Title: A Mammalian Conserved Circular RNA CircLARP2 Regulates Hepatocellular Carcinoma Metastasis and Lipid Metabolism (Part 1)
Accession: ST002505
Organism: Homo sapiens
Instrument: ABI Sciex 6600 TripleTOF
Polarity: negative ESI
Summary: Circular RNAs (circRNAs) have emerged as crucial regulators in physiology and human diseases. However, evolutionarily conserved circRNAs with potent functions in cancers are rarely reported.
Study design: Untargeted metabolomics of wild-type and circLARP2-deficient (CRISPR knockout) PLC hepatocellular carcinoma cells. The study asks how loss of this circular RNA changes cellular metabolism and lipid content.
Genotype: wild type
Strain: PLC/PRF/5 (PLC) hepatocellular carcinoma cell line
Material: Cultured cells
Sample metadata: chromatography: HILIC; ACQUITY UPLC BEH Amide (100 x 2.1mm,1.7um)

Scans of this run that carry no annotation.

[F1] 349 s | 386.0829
strong (>30%): 152.997 245.042
medium (5-30%): 78.960 171.006

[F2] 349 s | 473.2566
strong (>30%): 74.025 118.052 145.057 152.997 245.037 298.129 314.140 354.102 354.137 411.213 411.238 429.173 429.226 473.257
medium (5-30%): 118.059 119.035 127.053 161.053

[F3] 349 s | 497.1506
strong (>30%): 118.054 259.088
medium (5-30%): 74.021 126.022 185.090 215.073 245.035 245.046 260.087 354.094 363.002 411.221 429.232 429.249 473.245

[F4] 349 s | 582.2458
strong (>30%): 582.243
medium (5-30%): 245.037 259.084 318.117 335.135 418.174 462.193 492.202 538.198
weak (<5%): 118.051 164.063 185.086 215.059 301.079 362.138 386.073 429.243 448.169

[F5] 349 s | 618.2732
strong (>30%): 618.265
medium (5-30%): 245.037 385.182 386.084 530.208 574.241 575.239 588.256 600.258
weak (<5%): 259.086 271.140 274.000 288.754 462.187 526.217 575.262 582.236 616.321

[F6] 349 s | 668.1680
strong (>30%): 245.040 259.093 386.081 618.272
medium (5-30%): 118.054 215.061 385.168 457.035 457.062 527.113 530.228 574.231 574.248 619.265 622.794 623.331 624.226 653.266

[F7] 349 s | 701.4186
strong (>30%): 671.401 701.417
medium (5-30%): 245.035 259.081 259.100 260.102 386.078 435.006 549.084 618.265 618.279 641.372 653.381 657.291 658.307 658.343 671.419 683.422

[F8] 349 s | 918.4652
strong (>30%): 888.453 918.455
medium (5-30%): 671.405 701.406 889.425 889.450 900.438 900.467 901.458
weak (<5%): 259.081 260.100 386.078 661.332 702.359 739.132 859.088 889.492 915.626

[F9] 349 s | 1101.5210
strong (>30%): 1101.515
medium (5-30%): 701.425 888.444 888.461 918.455 918.481
weak (<5%): 888.428 888.478 889.446 918.515 919.465 945.138 1042.204 1071.516

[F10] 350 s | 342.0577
strong (>30%): 152.995 245.044
medium (5-30%): 74.021 78.957 84.006 113.070 118.046 119.051 154.066 171.006 180.066 185.080 201.081 227.132 227.147 246.044

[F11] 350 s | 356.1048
strong (>30%): 118.052
medium (5-30%): 74.026 152.996 171.072 215.065 215.100 245.046 259.086
weak (<5%): 140.031 153.005 171.032 180.055 180.102 215.038 227.144 232.063

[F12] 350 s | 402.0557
strong (>30%): 118.049 152.996 245.040
medium (5-30%): 74.021 78.958 171.003 171.078 189.066 261.100 287.185 372.186
weak (<5%): 120.050 127.058 141.070 144.080 145.060 215.052 215.067

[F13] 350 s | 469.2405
strong (>30%): 118.046 152.993 187.112 241.122 245.042 259.099
medium (5-30%): 189.059 241.133 246.033 261.085 271.175 354.208

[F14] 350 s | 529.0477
strong (>30%): 118.054 245.048
medium (5-30%): 71.011 89.025 100.040 113.023 119.030 131.030 152.998 179.053 179.065 200.049 246.037 247.032 247.045 388.091 501.193 501.212

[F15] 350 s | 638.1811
strong (>30%): 259.086
medium (5-30%): 118.055 215.052 245.042 260.089 327.046 356.099 386.073 400.122 593.269 594.276

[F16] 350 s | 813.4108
strong (>30%): 813.408
medium (5-30%): 259.090 639.331
weak (<5%): 215.059 638.322 639.310 811.854

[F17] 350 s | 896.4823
strong (>30%): 896.474

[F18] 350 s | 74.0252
strong (>30%): 45.000 74.026
medium (5-30%): 41.999 58.005

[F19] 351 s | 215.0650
strong (>30%): 74.025 118.049
weak (<5%): 61.986 88.042 114.016 127.083 153.064

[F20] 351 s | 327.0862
strong (>30%): 78.960 152.993 171.008 207.043
medium (5-30%): 96.970 100.019 245.042
weak (<5%): 59.017 80.964 144.043 150.980 179.006 186.093

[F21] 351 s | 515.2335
strong (>30%): 515.232
medium (5-30%): 58.028 86.989 89.025 96.008 100.038 118.048 119.036 160.061 179.080 211.104 224.065 245.033 294.137 393.128 485.287

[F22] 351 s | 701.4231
strong (>30%): 701.421
medium (5-30%): 515.228 515.257 641.393 671.412 671.434 672.402 699.186
weak (<5%): 259.090 399.256 560.336 641.422 653.395 671.426 672.450

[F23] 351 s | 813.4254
strong (>30%): 671.408 701.424
medium (5-30%): 259.081 515.232 641.404 653.363 702.381 702.418 795.391 811.017

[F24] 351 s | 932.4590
strong (>30%): 932.454
medium (5-30%): 701.394 701.421 813.408
weak (<5%): 671.397 702.381 902.483

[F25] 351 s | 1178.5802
strong (>30%): 1178.590
medium (5-30%): 259.088 701.402 813.360 813.396 932.420 932.454 933.454 940.443 1059.448 1059.490 1116.183 1118.583 1148.562 1160.526 1160.555

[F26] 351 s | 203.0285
strong (>30%): 61.991 74.024
medium (5-30%): 118.052
weak (<5%): 45.992 75.027 97.050 101.979 119.055

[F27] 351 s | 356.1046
strong (>30%): 118.049
medium (5-30%): 74.026 162.057 215.061 215.098 215.112 259.093
weak (<5%): 114.052 171.080 187.074 196.060 204.073 221.088 222.076

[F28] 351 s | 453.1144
strong (>30%): 118.049 130.083 259.093
medium (5-30%): 74.027 113.029 140.071 158.043 166.087 171.039 183.107 196.070 210.068 215.061 215.073 227.096 312.076 327.165 447.203

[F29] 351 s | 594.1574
strong (>30%): 134.046 259.086 460.086
medium (5-30%): 215.063 228.045 245.044 268.083 312.061 452.182 453.100 482.194 526.210 559.279

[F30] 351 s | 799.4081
strong (>30%): 799.403
medium (5-30%): 259.090 485.244 498.262 524.239 767.379
weak (<5%): 134.036 331.170 370.155 370.180 435.062 445.244 453.100 459.261 460.077 467.208 492.211 556.275

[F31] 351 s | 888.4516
strong (>30%): 799.387 888.461
medium (5-30%): 259.088 260.093 445.253 467.205 800.404 813.793 829.416 873.787 873.858

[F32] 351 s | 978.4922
strong (>30%): 918.476
medium (5-30%): 799.403 888.410 888.431 888.452 900.429 900.467 919.426 919.473 978.482
weak (<5%): 259.088 524.239 556.279 595.098 609.287 889.437 919.486 978.503

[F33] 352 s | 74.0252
strong (>30%): 74.026
medium (5-30%): 45.001 58.010

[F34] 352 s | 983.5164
strong (>30%): 983.512
weak (<5%): 799.399 800.420 980.386 980.412

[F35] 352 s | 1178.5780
strong (>30%): 983.499 1178.561
medium (5-30%): 984.495 984.526 1148.547 1148.576 1160.589
weak (<5%): 259.097 275.062 799.395 939.461 984.451 1059.458 1118.512 1118.545 1118.564 1146.529 1160.526

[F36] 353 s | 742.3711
strong (>30%): 200.051 215.057 259.097 349.143 356.104 447.215 504.110 519.121 588.273 588.307 601.119 724.362
medium (5-30%): 177.998 266.110 282.069 363.101 415.867 445.125

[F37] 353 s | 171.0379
strong (>30%): 74.026

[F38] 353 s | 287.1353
strong (>30%): 66.034 74.030 87.056 88.045 101.070 110.020 118.051 119.058 130.090 145.062 146.061 155.081 166.012

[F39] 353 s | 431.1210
strong (>30%): 74.029 87.009 113.026 118.048 119.055 128.040 312.066
medium (5-30%): 74.021 89.020 98.021 114.026 119.042 123.010 125.071 127.050 128.030 200.051 290.088

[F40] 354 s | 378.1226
strong (>30%): 118.048 281.114
medium (5-30%): 74.019 78.958 87.057 93.989 99.012 123.017 152.995 158.085 167.042 171.003 237.034 237.129 259.084 263.100

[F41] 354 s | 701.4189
strong (>30%): 259.084 671.365 671.408
medium (5-30%): 118.049 281.105 342.181 447.200 448.187 563.193 563.223 563.300 563.320 641.383 653.388 658.311 665.334 672.410 683.404

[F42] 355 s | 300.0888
strong (>30%): 74.026 118.048
medium (5-30%): 61.986 100.003 124.036 128.038 129.099 140.033 140.063 164.061 180.942 181.050 182.071 198.947 198.959 210.058 237.125 263.105

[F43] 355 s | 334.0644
strong (>30%): 74.024 89.023 95.059 100.001 101.017 102.999 118.051 123.018 139.998 140.053 150.017 151.051 155.033 164.057 181.024

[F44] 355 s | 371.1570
strong (>30%): 74.029 78.957 82.028 88.041 97.033 98.024 113.074 114.059 118.052 126.014 153.076 158.092 183.020 184.109 226.076 256.098

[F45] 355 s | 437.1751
strong (>30%): 74.023 96.970 113.023 118.052 127.053 143.048 167.037 175.011 176.050 193.067 200.049 237.120 259.095 437.172

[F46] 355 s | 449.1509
strong (>30%): 74.026 113.029 118.045 130.093 171.034 197.049 227.108 281.110 299.018 303.089 328.162 329.156 341.163 343.032 356.916 374.099 385.149 449.151

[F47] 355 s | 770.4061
strong (>30%): 726.375 770.407
medium (5-30%): 131.088 259.093 696.358 726.333 726.409 740.313

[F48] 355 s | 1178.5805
strong (>30%): 770.415 1118.536 1118.583 1130.561 1148.548 1148.586 1160.517
medium (5-30%): 726.386 770.356 770.442 771.339 1010.473 1116.939 1117.047 1118.466 1130.528 1146.487 1146.534

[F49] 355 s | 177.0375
strong (>30%): 74.025 87.016 94.982

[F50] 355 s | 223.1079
strong (>30%): 59.013
weak (<5%): 141.010

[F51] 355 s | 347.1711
strong (>30%): 88.042
medium (5-30%): 46.994 118.049 128.032 144.067 150.020 151.053 154.072 162.073 165.036 183.050 183.058 184.067 184.137 195.058 210.996 213.052 255.181

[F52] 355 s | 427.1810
strong (>30%): 114.058 211.100 303.055 323.152 323.172 367.166 379.163 397.156 398.176 427.184
medium (5-30%): 88.038 98.027 116.040 118.045 145.059 156.029 223.082 252.089

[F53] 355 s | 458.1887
strong (>30%): 414.158
medium (5-30%): 61.986 74.026 104.033 118.049 154.062 172.068 185.056 211.106 384.132 384.154 384.192 396.135 414.230 414.253 414.267 427.179 458.183

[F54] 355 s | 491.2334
strong (>30%): 270.146
medium (5-30%): 59.011 100.042 101.029 116.067 116.076 118.055 119.038 130.083 143.119 145.062 153.063 160.060 185.054 215.057 215.069 226.152 414.164

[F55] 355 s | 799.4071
strong (>30%): 259.088 270.146 485.253 524.246 645.328
medium (5-30%): 291.185 370.258 414.221 468.214 491.239 740.282 767.371

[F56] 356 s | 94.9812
strong (>30%): 76.972
medium (5-30%): 59.971
weak (<5%): 75.957 75.965 75.972

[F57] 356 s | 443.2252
strong (>30%): 229.127 443.221
medium (5-30%): 61.985 88.037 89.024 118.055 150.042 159.074 161.060 211.112 211.129 212.098 217.114 259.020 301.142 303.047

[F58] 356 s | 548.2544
strong (>30%): 118.048 384.181 548.255
medium (5-30%): 165.042 267.108 284.119 311.124 328.155 341.104 428.207 447.215 486.223 504.220 530.228
weak (<5%): 74.021 130.086 141.014 162.069

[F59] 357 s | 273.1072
strong (>30%): 71.013 74.024 88.033 115.001 115.085 116.067 118.049 131.077 136.053 137.036 140.069 143.117 154.057 157.092

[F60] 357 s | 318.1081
strong (>30%): 74.024 88.043 100.022 118.049 120.976 129.056 131.048 140.952 159.985 171.005 202.095

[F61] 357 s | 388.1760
strong (>30%): 118.048 218.003 231.032 241.116
medium (5-30%): 74.026 109.041 128.032 197.057 214.044 241.129

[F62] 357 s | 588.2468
strong (>30%): 130.086 327.160
medium (5-30%): 113.031 118.054 196.072 227.094 227.107 244.130 349.138 385.050 447.203
weak (<5%): 99.055 131.090 183.105 215.059 259.082 303.040 306.088

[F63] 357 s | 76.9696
strong (>30%): 59.972

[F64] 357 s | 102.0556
strong (>30%): 61.987
medium (5-30%): 61.996

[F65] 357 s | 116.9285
strong (>30%): 99.925
medium (5-30%): 41.001 55.018 73.027

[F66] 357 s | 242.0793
strong (>30%): 78.961
medium (5-30%): 61.988 62.961 74.029 96.967 141.097 152.995 168.041 181.067 197.122

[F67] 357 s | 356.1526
strong (>30%): 74.023 118.049 131.080 171.003 173.093 173.109 215.110 215.121 259.084
medium (5-30%): 41.015 61.988 130.077 131.050 131.072 198.090 215.061

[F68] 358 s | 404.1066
strong (>30%): 59.016 61.987 118.046 215.114
medium (5-30%): 88.035 118.054 153.033 153.066 165.038 173.089 181.065 217.116

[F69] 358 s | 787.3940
strong (>30%): 497.272 727.357 757.374 787.383
medium (5-30%): 200.037 259.086 259.100 289.110 326.104 356.112 400.130 480.225 498.259 721.366 728.388 739.373 755.002 758.384

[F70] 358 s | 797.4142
strong (>30%): 797.406
medium (5-30%): 497.263 727.357 727.391 757.347 757.424 787.352 787.375
weak (<5%): 298.144 465.243 540.263 691.997 727.334 736.019 758.380 767.337 767.419 769.386

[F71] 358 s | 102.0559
strong (>30%): 61.988 61.996

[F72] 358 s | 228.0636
strong (>30%): 78.957 148.025
medium (5-30%): 69.008 74.025 75.945 96.970 152.995 154.027

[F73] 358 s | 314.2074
strong (>30%): 42.000 72.048 74.021 82.041 99.005 115.090 118.048 131.083 173.096 186.156 186.168 200.178 242.184 258.171

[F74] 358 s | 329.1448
strong (>30%): 41.998 74.025 88.041 95.028 96.008 96.971 113.032 118.049 127.081 130.064 131.083 171.069 210.078 242.182 285.221
